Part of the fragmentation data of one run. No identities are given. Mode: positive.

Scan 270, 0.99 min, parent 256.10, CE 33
[123.83, 100]

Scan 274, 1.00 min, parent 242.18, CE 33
[224.87, 100]

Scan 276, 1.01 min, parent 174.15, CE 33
[127.92, 100; 129.02, 5; 155.14, 4; 155.99, 3; 157.04, 7]

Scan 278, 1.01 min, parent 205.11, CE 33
[148.99, 10; 168.96, 6; 170.10, 32; 186.09, 34; 187.15, 100; 188.03, 5]

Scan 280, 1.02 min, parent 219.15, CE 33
[89.78, 100; 97.92, 4; 130.03, 18; 156.06, 9; 170.02, 4; 172.98, 9; 174.10, 3; 187.06, 4; 200.35, 7; 201.26, 34; 202.21, 76; 203.25, 8]

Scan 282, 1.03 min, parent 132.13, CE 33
[69.03, 4; 86.07, 2; 86.84, 4; 103.92, 1; 112.98, 2; 114.04, 6; 115.01, 1; 132.07, 100]

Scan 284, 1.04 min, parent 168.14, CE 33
[149.88, 100]

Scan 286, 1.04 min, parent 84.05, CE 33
[83.89, 100]

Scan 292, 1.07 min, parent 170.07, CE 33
[124.02, 100; 152.97, 28]

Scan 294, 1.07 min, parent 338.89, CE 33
[124.02, 6; 153.00, 4; 170.14, 100]

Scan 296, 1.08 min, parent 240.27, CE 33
[197.05, 100; 198.10, 15; 211.21, 32; 212.19, 5; 223.08, 4]

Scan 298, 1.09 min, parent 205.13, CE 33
[148.96, 8; 169.02, 6; 169.96, 34; 186.09, 35; 187.07, 100; 188.02, 6]

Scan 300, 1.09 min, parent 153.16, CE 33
[106.92, 34; 125.03, 6; 135.91, 100]

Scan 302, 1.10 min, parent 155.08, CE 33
[107.04, 7; 108.02, 32; 108.95, 24; 136.10, 8; 136.95, 100; 137.93, 80]

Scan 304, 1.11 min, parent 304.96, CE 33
[136.00, 6; 152.91, 100]

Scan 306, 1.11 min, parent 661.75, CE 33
[262.54, 3; 268.00, 3; 355.96, 23; 357.08, 25; 358.08, 100; 466.11, 3; 508.03, 62; 509.19, 38; 509.94, 64; 627.04, 4]

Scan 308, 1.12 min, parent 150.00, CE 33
[103.93, 31; 106.01, 3; 131.91, 25; 132.96, 100; 150.08, 4]

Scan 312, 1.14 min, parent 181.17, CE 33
[132.09, 4; 133.01, 62; 133.95, 100; 135.02, 28; 136.09, 3; 149.11, 7; 162.11, 7; 163.06, 25; 164.08, 4]

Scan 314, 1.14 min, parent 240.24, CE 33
[197.15, 100; 198.12, 13; 211.06, 12; 223.18, 4]

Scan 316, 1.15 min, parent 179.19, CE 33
[121.91, 9; 130.09, 5; 147.96, 100; 148.99, 10; 150.01, 4; 162.00, 6]

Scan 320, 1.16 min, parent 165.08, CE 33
[83.87, 6; 84.82, 6; 105.97, 18; 106.94, 46; 120.05, 3; 121.07, 10; 130.99, 11; 132.14, 23; 132.92, 100; 134.04, 4]

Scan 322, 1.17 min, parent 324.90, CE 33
[96.83, 3; 163.02, 100; 212.95, 6; 242.50, 4; 270.93, 4; 278.01, 4; 279.16, 5; 280.30, 10; 285.18, 4; 292.27, 7; 306.28, 38; 307.26, 16]

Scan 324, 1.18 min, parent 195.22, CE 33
[83.93, 9; 119.98, 21; 121.96, 23; 133.96, 16; 134.91, 20; 136.02, 5; 146.13, 13; 148.08, 4; 149.04, 5; 152.14, 13; 162.91, 29; 164.09, 21; 165.11, 29; 167.01, 6; 175.03, 5; 175.93, 7; 177.05, 100; 178.05, 39]

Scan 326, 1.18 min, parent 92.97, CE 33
[74.96, 14; 83.02, 5; 93.03, 100]

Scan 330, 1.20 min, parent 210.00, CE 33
[175.04, 6; 192.84, 100]

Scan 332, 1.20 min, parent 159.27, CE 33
[117.90, 3; 131.04, 1; 131.97, 1; 140.83, 1; 142.12, 1; 143.99, 2; 159.07, 100]

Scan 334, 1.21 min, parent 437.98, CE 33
[394.05, 100]

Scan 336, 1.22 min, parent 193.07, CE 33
[146.88, 6; 174.89, 100]

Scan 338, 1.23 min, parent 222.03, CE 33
[112.94, 11; 169.00, 11; 186.77, 100; 204.08, 12; 204.97, 14]

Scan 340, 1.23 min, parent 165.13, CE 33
[84.04, 5; 84.95, 7; 105.91, 21; 106.94, 43; 120.00, 3; 120.95, 10; 131.06, 12; 132.06, 17; 133.01, 100; 134.09, 4]

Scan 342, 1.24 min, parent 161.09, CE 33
[104.07, 1; 119.03, 1; 130.09, 1; 132.93, 1; 142.04, 1; 143.03, 1; 146.14, 1; 161.11, 100]

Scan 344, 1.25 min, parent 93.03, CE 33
[57.00, 3; 64.62, 2; 74.99, 30; 92.88, 100]

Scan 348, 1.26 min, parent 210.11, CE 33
[174.97, 6; 192.81, 100]

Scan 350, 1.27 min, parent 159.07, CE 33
[118.05, 3; 130.07, 1; 132.02, 1; 139.90, 1; 140.85, 2; 143.87, 1; 158.99, 100]

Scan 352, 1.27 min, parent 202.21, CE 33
[61.96, 8; 101.87, 100; 146.02, 11]

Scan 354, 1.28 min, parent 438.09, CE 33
[393.98, 100]

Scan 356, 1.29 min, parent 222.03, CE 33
[112.97, 9; 168.99, 11; 186.81, 100; 203.23, 3; 204.16, 16; 204.91, 15]

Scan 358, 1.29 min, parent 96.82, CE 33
[67.03, 1; 68.89, 1; 78.96, 1; 96.84, 100]

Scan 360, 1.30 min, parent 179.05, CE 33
[119.99, 4; 129.99, 7; 131.95, 100; 133.03, 6; 148.04, 13; 161.06, 5; 161.96, 5]

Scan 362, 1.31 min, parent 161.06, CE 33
[105.84, 4; 106.88, 26; 132.09, 3; 143.93, 100; 161.07, 4]

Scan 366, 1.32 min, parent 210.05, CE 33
[174.88, 6; 192.96, 100]

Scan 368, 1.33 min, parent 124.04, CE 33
[106.87, 100; 124.00, 5]

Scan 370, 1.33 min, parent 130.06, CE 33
[83.42, 6; 84.06, 95; 110.82, 5; 129.92, 100]

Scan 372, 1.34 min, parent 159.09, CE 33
[102.03, 1; 118.06, 3; 130.08, 1; 131.02, 1; 131.98, 2; 140.04, 2; 141.08, 3; 142.06, 1; 144.13, 1; 159.03, 100]

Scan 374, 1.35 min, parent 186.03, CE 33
[139.97, 20; 168.17, 6; 169.04, 100]

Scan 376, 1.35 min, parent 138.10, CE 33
[120.88, 100]

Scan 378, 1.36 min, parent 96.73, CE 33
[68.61, 1; 96.92, 100]

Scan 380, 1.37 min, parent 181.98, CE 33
[134.04, 5; 136.07, 22; 164.94, 100]

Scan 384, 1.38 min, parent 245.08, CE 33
[112.95, 100]

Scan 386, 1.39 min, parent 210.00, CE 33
[174.91, 6; 177.80, 3; 192.98, 100]

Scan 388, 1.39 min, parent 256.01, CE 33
[238.99, 100]

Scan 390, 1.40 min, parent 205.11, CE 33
[149.01, 9; 169.08, 7; 170.12, 29; 186.01, 44; 187.00, 100; 188.06, 5]

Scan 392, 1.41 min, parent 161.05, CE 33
[100.00, 3; 105.88, 4; 106.95, 24; 129.97, 4; 132.04, 9; 143.94, 100; 146.09, 3; 161.05, 12]

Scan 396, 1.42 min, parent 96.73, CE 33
[66.92, 1; 69.06, 1; 78.99, 1; 96.80, 100]

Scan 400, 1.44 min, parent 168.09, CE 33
[125.99, 50; 151.02, 100; 152.05, 5; 168.06, 3]

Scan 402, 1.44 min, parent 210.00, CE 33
[166.02, 6; 175.01, 6; 177.87, 7; 192.85, 100]

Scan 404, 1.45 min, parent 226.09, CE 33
[162.92, 10; 208.85, 100]

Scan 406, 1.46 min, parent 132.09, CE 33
[85.98, 100; 132.01, 5]

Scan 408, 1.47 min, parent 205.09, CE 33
[132.15, 6; 149.06, 11; 168.90, 9; 170.07, 27; 186.13, 38; 187.14, 100; 188.04, 56]

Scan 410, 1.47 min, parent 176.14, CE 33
[129.98, 100]

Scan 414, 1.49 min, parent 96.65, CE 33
[95.94, 46; 96.97, 100]

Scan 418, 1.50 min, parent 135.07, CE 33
[88.90, 100]

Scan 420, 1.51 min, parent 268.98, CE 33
[88.97, 5; 134.95, 100]

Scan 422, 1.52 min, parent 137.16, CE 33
[88.85, 32; 89.87, 100]

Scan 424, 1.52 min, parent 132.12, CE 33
[85.85, 100; 131.98, 4]

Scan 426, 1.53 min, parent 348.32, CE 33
[119.01, 4; 135.87, 100; 136.89, 5; 152.02, 4; 153.07, 4; 268.17, 4; 330.11, 29; 331.17, 3]

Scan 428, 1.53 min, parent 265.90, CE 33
[132.07, 12; 135.08, 13; 161.05, 3; 175.38, 8; 176.16, 54; 187.05, 4; 188.03, 8; 189.31, 4; 190.01, 54; 215.96, 4; 219.53, 7; 220.23, 7; 233.98, 100; 247.01, 12; 247.99, 5; 248.99, 11; 251.04, 11; 252.08, 20]

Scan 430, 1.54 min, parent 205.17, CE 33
[148.94, 11; 169.08, 7; 170.10, 33; 174.02, 4; 186.17, 43; 187.11, 100; 188.14, 8]

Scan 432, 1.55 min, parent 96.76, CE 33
[68.90, 1; 96.91, 100]

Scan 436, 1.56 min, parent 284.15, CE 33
[152.01, 100]

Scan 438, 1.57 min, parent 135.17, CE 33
[89.01, 100; 135.02, 6]

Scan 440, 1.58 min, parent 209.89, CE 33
[175.02, 7; 177.89, 14; 192.78, 100]

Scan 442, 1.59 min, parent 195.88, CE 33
[163.14, 14; 163.94, 100; 176.97, 5; 178.07, 5; 178.96, 3; 181.86, 5]

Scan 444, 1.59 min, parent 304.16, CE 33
[199.04, 15; 285.21, 22; 286.80, 100]

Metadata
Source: Nicotiana tabacum
Sample: method: LC-MS positive ion mode, Thermo LTQ; material: leaf; strain: White Burley
Title: M-CMV infected Nicotiana tabacum
